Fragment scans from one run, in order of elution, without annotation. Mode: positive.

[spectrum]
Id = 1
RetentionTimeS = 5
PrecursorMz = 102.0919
|Ion m/z|Relative intensity|
|---|---|
|60.0451|999|
|60.0800|51|
|102.0893|661|

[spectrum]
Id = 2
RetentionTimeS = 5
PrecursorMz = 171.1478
|Ion m/z|Relative intensity|
|---|---|
|55.0562|81|
|58.0669|30|
|72.0429|101|
|79.0520|18|
|84.0822|72|
|89.0722|75|
|126.0932|44|
|129.0636|135|
|153.0916|98|
|171.1470|999|

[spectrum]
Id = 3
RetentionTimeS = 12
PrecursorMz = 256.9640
|Ion m/z|Relative intensity|
|---|---|
|89.0307|110|
|98.9724|758|
|112.9189|326|
|131.0766|309|
|154.9265|451|
|173.1213|999|
|196.9108|141|
|198.9508|265|
|214.9472|260|
|215.1284|159|

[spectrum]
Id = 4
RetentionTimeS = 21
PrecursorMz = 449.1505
|Ion m/z|Relative intensity|
|---|---|
|104.9933|23|
|120.9667|151|
|186.9954|68|
|202.9692|483|
|268.9988|82|
|284.9730|999|
|366.9754|82|

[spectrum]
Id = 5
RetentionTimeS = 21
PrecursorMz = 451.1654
|Ion m/z|Relative intensity|
|---|---|
|122.9639|90|
|186.9930|84|
|202.9665|87|
|204.9672|489|
|269.0009|92|
|284.9722|98|
|286.9706|999|
|369.0544|73|
|434.2137|217|
|451.1638|73|

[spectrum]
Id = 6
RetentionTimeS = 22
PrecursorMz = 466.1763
|Ion m/z|Relative intensity|
|---|---|
|136.9387|954|
|202.9739|216|
|218.9411|476|
|219.9430|314|
|284.9674|301|
|285.9776|404|
|300.9466|775|
|301.9494|999|
|393.0870|709|
|449.1450|672|

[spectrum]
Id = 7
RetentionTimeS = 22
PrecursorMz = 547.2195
|Ion m/z|Relative intensity|
|---|---|
|136.9400|508|
|202.9692|351|
|218.9425|471|
|284.9717|901|
|300.9454|999|
|366.9753|102|
|382.9474|372|
|448.9777|436|
|464.9514|815|
|547.2200|89|

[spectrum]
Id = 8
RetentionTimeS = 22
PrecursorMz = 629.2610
|Ion m/z|Relative intensity|
|---|---|
|136.9394|321|
|218.9440|253|
|284.9752|704|
|300.9456|697|
|307.0144|237|
|448.9785|462|
|464.9504|999|
|530.9844|348|
|546.9592|710|
|629.2574|995|

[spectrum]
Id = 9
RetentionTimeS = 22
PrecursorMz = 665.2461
|Ion m/z|Relative intensity|
|---|---|
|307.0158|999|
|315.1401|502|
|330.9619|379|
|485.0448|531|
|501.0214|685|
|501.1553|280|
|529.2095|345|
|583.0582|241|
|647.2428|630|
|665.2507|639|

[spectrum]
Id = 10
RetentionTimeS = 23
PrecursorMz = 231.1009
|Ion m/z|Relative intensity|
|---|---|
|115.0500|48|
|141.0633|76|
|142.0702|46|
|152.0547|71|
|153.0638|128|
|154.0709|96|
|155.0785|46|
|169.0564|75|
|170.0649|293|
|185.0891|999|

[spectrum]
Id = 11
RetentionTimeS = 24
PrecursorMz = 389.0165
|Ion m/z|Relative intensity|
|---|---|
|291.0416|99|
|307.0136|999|
|329.0694|58|
|345.0199|21|
|389.0145|344|

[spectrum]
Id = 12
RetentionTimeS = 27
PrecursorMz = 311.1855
|Ion m/z|Relative intensity|
|---|---|
|153.0544|102|
|209.1179|999|
|237.1099|575|
|251.1302|418|
|251.1783|212|
|255.1262|242|
|293.1779|230|
|293.2048|71|
|293.2159|154|
|294.1935|212|

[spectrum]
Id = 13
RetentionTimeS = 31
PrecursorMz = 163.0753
|Ion m/z|Relative intensity|
|---|---|
|51.0259|84|
|60.0485|91|
|77.0398|579|
|102.0914|277|
|103.0947|201|
|103.1131|60|
|105.0332|960|
|121.0656|48|
|145.0628|106|
|163.0770|999|

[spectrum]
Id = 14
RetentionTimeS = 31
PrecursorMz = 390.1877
|Ion m/z|Relative intensity|
|---|---|
|105.0681|444|
|106.0759|472|
|201.1337|134|
|246.1693|149|
|355.2598|179|
|355.3203|119|
|373.1078|244|
|373.1787|122|
|373.3224|244|
|390.1919|999|

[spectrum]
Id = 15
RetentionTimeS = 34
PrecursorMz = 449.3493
|Ion m/z|Relative intensity|
|---|---|
|74.0983|135|
|292.2003|25|
|337.0237|18|
|376.2565|173|
|393.0717|39|
|431.2400|14|
|431.2855|20|
|431.3338|27|
|432.1960|27|
|449.3489|999|

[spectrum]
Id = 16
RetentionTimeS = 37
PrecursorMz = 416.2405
|Ion m/z|Relative intensity|
|---|---|
|91.0563|35|
|117.0698|25|
|119.0856|999|
|120.0893|610|
|133.0651|24|
|135.0806|81|
|136.0826|38|
|282.1444|43|
|296.1236|28|
|398.2043|31|

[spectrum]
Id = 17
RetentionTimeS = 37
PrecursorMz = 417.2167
|Ion m/z|Relative intensity|
|---|---|
|91.0528|33|
|119.0850|553|
|120.0893|323|
|121.0915|87|
|135.0784|36|
|252.9427|16|
|339.1761|18|
|356.9542|19|
|357.1555|44|
|417.2176|999|

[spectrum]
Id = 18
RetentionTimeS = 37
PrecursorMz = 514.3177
|Ion m/z|Relative intensity|
|---|---|
|83.0874|23|
|100.1136|135|
|119.0858|50|
|135.0798|13|
|185.0073|13|
|415.2097|122|
|422.0199|9|
|454.1503|18|
|497.3515|13|
|514.3174|999|

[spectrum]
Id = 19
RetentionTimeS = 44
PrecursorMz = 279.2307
|Ion m/z|Relative intensity|
|---|---|
|98.9763|999|
|149.0234|590|
|158.9964|362|
|159.0323|733|
|159.0689|47|
|201.0467|320|
|205.0869|62|
|219.0541|162|
|219.0907|220|
|279.2319|256|

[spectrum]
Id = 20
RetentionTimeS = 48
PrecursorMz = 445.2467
|Ion m/z|Relative intensity|
|---|---|
|59.0630|145|
|251.2139|12|
|296.9908|26|
|322.9077|17|
|325.0519|14|
|341.0065|26|
|364.3484|15|
|385.0852|11|
|427.3171|51|
|445.2444|999|

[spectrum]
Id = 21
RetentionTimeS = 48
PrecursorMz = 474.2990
|Ion m/z|Relative intensity|
|---|---|
|88.1122|311|
|119.0846|43|
|129.0525|23|
|279.2229|24|
|415.2227|15|
|456.3539|17|
|457.2227|42|
|457.2833|129|
|457.3359|16|
|474.3020|999|

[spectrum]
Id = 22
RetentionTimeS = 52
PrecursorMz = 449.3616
|Ion m/z|Relative intensity|
|---|---|
|163.0132|44|
|260.9841|45|
|260.9956|53|
|337.0246|525|
|389.3430|52|
|393.0857|999|
|393.1263|36|
|403.3576|76|
|431.3512|125|
|449.3559|308|

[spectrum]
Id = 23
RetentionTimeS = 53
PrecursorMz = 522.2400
|Ion m/z|Relative intensity|
|---|---|
|260.9908|60|
|337.0230|132|
|385.1617|26|
|393.0865|399|
|449.1501|999|
|466.1781|28|
|505.2155|120|
|522.2451|189|

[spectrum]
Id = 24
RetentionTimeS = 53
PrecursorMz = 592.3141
|Ion m/z|Relative intensity|
|---|---|
|88.1126|196|
|300.1298|21|
|495.3784|27|
|512.4089|50|
|512.4308|93|
|532.1997|21|
|532.3000|37|
|532.3425|145|
|557.3753|29|
|592.3192|999|

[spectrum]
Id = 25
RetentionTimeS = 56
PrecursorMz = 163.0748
|Ion m/z|Relative intensity|
|---|---|
|60.0473|107|
|77.0413|798|
|91.0548|97|
|102.0896|73|
|102.9696|65|
|103.0945|206|
|103.1162|65|
|105.0338|999|
|145.0633|64|
|163.0775|990|

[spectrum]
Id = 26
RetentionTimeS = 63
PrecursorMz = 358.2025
|Ion m/z|Relative intensity|
|---|---|
|152.0622|42|
|228.0957|23|
|229.0481|62|
|247.0554|23|
|256.9635|343|
|309.2091|47|
|313.1450|94|
|341.0945|999|
|341.1507|21|
|358.2034|179|

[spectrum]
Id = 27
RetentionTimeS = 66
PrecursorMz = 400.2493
|Ion m/z|Relative intensity|
|---|---|
|88.1133|999|
|130.0691|42|
|239.1379|69|
|271.1512|34|
|338.9704|57|
|339.9756|106|
|340.1231|46|
|365.3101|41|
|383.2867|149|
|400.2504|594|

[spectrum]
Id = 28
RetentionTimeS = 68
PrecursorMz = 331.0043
|Ion m/z|Relative intensity|
|---|---|
|91.0528|323|
|92.0590|166|
|98.9854|999|
|149.0268|599|
|150.0261|334|
|176.9920|435|
|206.0886|229|
|252.9960|570|
|314.1431|417|
|331.0054|573|

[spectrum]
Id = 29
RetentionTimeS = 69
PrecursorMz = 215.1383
|Ion m/z|Relative intensity|
|---|---|
|69.9637|126|
|89.0371|88|
|113.9514|999|
|131.0824|399|
|154.9789|841|
|155.0016|90|
|155.0794|107|
|173.1291|973|
|174.0066|133|
|215.1394|190|

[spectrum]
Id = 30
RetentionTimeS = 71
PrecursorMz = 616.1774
|Ion m/z|Relative intensity|
|---|---|
|495.9391|16|
|554.2036|8|
|556.2290|8|
|556.2889|21|
|556.3006|13|
|556.3156|8|
|557.1391|13|
|557.1609|139|
|557.1859|8|
|616.1744|999|

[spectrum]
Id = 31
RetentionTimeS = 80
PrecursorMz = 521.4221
|Ion m/z|Relative intensity|
|---|---|
|86.0965|38|
|104.1077|211|
|105.1109|48|
|124.9996|57|
|184.0730|999|
|185.0763|278|
|338.2777|39|
|444.2580|27|
|503.3347|535|
|519.6902|51|

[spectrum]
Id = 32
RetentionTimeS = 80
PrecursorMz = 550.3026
|Ion m/z|Relative intensity|
|---|---|
|104.1093|206|
|119.0844|206|
|184.0764|205|
|319.2082|194|
|490.3480|167|
|491.2603|374|
|491.2836|999|
|507.2553|353|
|533.2562|856|
|550.3069|838|

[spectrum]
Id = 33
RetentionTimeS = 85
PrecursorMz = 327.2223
|Ion m/z|Relative intensity|
|---|---|
|98.9849|699|
|152.0625|127|
|153.0694|49|
|174.9920|411|
|215.0289|64|
|228.0874|70|
|251.0028|360|
|251.0460|56|
|267.1631|999|
|310.2329|47|

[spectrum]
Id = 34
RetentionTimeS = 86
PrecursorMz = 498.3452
|Ion m/z|Relative intensity|
|---|---|
|184.0736|321|
|185.0752|147|
|186.0768|124|
|372.9824|28|
|417.3813|11|
|427.3567|14|
|480.3408|36|
|481.2879|13|
|481.3973|22|
|498.3478|999|

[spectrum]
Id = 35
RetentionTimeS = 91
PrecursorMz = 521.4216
|Ion m/z|Relative intensity|
|---|---|
|104.1084|78|
|184.0735|342|
|185.0758|90|
|391.3622|53|
|462.2535|62|
|467.3849|71|
|485.4021|61|
|503.3321|172|
|503.4077|222|
|521.4211|999|

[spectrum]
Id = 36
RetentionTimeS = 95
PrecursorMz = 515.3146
|Ion m/z|Relative intensity|
|---|---|
|104.1082|67|
|162.9454|33|
|313.2706|34|
|367.1436|25|
|419.1885|31|
|431.1996|31|
|478.3002|26|
|478.3301|117|
|485.7765|49|
|515.3148|999|

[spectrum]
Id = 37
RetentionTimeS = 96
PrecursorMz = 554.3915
|Ion m/z|Relative intensity|
|---|---|
|104.1095|29|
|184.0729|109|
|478.3288|49|
|496.3416|999|

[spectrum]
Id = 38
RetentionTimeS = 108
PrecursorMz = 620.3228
|Ion m/z|Relative intensity|
|---|---|
|104.1076|42|
|184.0725|143|
|321.2125|33|
|441.2022|18|
|457.2055|46|
|501.2396|27|
|504.2745|102|
|560.1849|22|
|560.3036|126|
|620.3277|999|

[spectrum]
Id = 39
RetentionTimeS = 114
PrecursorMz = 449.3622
|Ion m/z|Relative intensity|
|---|---|
|279.2362|87|
|305.2365|29|
|329.2405|40|
|343.2726|41|
|389.3451|144|
|403.3597|550|
|413.3399|452|
|413.3713|37|
|431.3553|621|
|449.3664|999|

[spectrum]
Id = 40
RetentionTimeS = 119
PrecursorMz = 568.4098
|Ion m/z|Relative intensity|
|---|---|
|104.1092|23|
|184.0733|102|
|492.3508|57|
|510.3546|999|
|568.4103|154|

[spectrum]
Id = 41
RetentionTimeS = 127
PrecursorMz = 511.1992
|Ion m/z|Relative intensity|
|---|---|
|104.1083|240|
|105.1136|53|
|125.0010|77|
|184.0741|999|
|185.0778|282|
|328.2879|54|
|434.2788|64|
|455.1371|895|
|493.3488|509|
|511.1978|754|

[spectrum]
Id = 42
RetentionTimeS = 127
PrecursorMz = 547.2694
|Ion m/z|Relative intensity|
|---|---|
|59.0636|158|
|146.9807|46|
|415.3251|75|
|433.3349|56|
|443.3212|91|
|487.2989|147|
|487.3211|88|
|488.2835|234|
|529.4257|155|
|547.2702|999|

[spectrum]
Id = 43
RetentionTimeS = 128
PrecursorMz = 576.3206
|Ion m/z|Relative intensity|
|---|---|
|88.1134|306|
|295.2114|14|
|412.1707|35|
|412.1827|17|
|454.2237|14|
|456.1581|27|
|516.2032|13|
|540.4640|16|
|558.4549|63|
|576.3246|999|

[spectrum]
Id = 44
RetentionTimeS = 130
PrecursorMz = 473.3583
|Ion m/z|Relative intensity|
|---|---|
|294.2494|12|
|295.1950|469|
|312.1762|12|
|353.1574|119|
|353.2367|104|
|355.2191|88|
|377.2020|25|
|413.1762|23|
|413.2558|60|
|473.3621|999|

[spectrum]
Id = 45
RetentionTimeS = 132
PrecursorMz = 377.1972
|Ion m/z|Relative intensity|
|---|---|
|147.0165|35|
|250.1146|45|
|256.9643|700|
|294.1521|49|
|295.1959|850|
|319.1942|77|
|321.0323|39|
|336.1949|66|
|336.2208|105|
|377.2002|999|

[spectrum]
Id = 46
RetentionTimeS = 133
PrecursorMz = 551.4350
|Ion m/z|Relative intensity|
|---|---|
|295.1956|849|
|313.2124|21|
|491.3252|26|
|551.4347|999|

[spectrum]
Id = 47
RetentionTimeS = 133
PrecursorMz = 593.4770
|Ion m/z|Relative intensity|
|---|---|
|391.3576|45|
|473.3394|66|
|533.3512|85|
|540.4227|47|
|552.4192|57|
|557.4605|94|
|558.4671|93|
|575.4641|229|
|576.4855|43|
|593.4730|999|

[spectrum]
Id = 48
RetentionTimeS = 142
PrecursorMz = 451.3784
|Ion m/z|Relative intensity|
|---|---|
|263.2349|144|
|405.3672|230|
|405.3795|239|
|415.3413|181|
|415.3616|756|
|422.8248|732|
|433.3435|185|
|433.3635|679|
|434.1563|247|
|451.3759|999|

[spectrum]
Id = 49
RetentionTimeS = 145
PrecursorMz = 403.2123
|Ion m/z|Relative intensity|
|---|---|
|135.1145|19|
|261.2522|36|
|321.2128|167|
|321.2260|57|
|339.2070|20|
|343.1978|41|
|361.2072|31|
|385.3603|11|
|403.2158|999|

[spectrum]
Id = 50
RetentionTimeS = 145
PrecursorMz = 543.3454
|Ion m/z|Relative intensity|
|---|---|
|104.1078|75|
|184.0690|29|
|341.3102|54|
|447.2150|39|
|447.2985|36|
|459.2233|58|
|483.2075|34|
|503.2474|46|
|506.3659|149|
|543.3453|999|

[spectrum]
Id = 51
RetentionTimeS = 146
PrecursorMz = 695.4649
|Ion m/z|Relative intensity|
|---|---|
|104.1065|119|
|184.0760|207|
|554.3326|999|
|580.5546|124|
|635.2698|284|
|635.4386|323|
|635.4753|218|
|637.3137|175|
|660.4200|178|
|695.4604|467|

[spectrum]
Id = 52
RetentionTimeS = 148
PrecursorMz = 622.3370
|Ion m/z|Relative intensity|
|---|---|
|104.1069|30|
|162.9472|17|
|184.0728|212|
|447.2212|32|
|459.2221|23|
|503.2482|25|
|506.2941|68|
|562.3195|86|
|562.3840|14|
|622.3427|999|

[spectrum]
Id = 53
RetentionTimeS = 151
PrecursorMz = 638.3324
|Ion m/z|Relative intensity|
|---|---|
|337.0252|66|
|338.0294|35|
|393.0868|58|
|394.0911|46|
|469.1176|24|
|470.1228|39|
|525.1828|90|
|526.1857|283|
|581.2449|150|
|582.2476|999|

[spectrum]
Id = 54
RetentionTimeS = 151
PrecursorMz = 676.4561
|Ion m/z|Relative intensity|
|---|---|
|124.9992|7|
|184.0742|178|
|478.3345|7|
|496.3481|8|
|557.1669|12|
|616.1795|83|
|616.4197|26|
|616.4675|19|
|676.4554|999|

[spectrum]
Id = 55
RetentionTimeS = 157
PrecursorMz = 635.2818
|Ion m/z|Relative intensity|
|---|---|
|184.0737|297|
|353.2031|999|
|355.2044|464|
|355.2253|980|
|575.4209|263|
|606.7531|404|

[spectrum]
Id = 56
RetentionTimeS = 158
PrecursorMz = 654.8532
|Ion m/z|Relative intensity|
|---|---|
|337.0226|30|
|393.0841|26|
|525.1814|66|
|526.1860|71|
|581.2454|177|
|582.2474|351|
|637.3068|398|
|638.3103|999|

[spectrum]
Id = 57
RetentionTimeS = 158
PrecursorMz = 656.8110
|Ion m/z|Relative intensity|
|---|---|
|525.1837|74|
|581.2418|359|
|583.2529|251|
|584.2579|71|
|637.3058|999|
|638.3093|108|
|639.3152|651|
|640.3182|407|
|654.3326|126|
|656.8113|216|

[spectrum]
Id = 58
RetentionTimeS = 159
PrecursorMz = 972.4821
|Ion m/z|Relative intensity|
|---|---|
|525.1819|28|
|581.2421|180|
|637.3063|999|
|638.3102|85|
|654.3345|250|
|655.3373|22|
|972.4828|158|

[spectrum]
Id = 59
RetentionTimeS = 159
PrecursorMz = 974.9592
|Ion m/z|Relative intensity|
|---|---|
|581.2373|142|
|637.3054|999|
|638.3143|142|
|639.3042|47|
|654.3256|166|
|655.3346|48|
|659.2875|830|
|660.2902|51|
|966.4551|66|
|974.9689|579|

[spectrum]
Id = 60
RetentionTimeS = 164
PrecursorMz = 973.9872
|Ion m/z|Relative intensity|
|---|---|
|637.3085|897|
|638.3115|999|
|639.2950|167|
|639.3221|454|
|640.2902|157|
|655.3401|244|
|656.3392|188|
|659.3192|263|
|943.9507|157|
|973.9881|560|

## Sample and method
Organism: Homo sapiens
Material: plasma
Title: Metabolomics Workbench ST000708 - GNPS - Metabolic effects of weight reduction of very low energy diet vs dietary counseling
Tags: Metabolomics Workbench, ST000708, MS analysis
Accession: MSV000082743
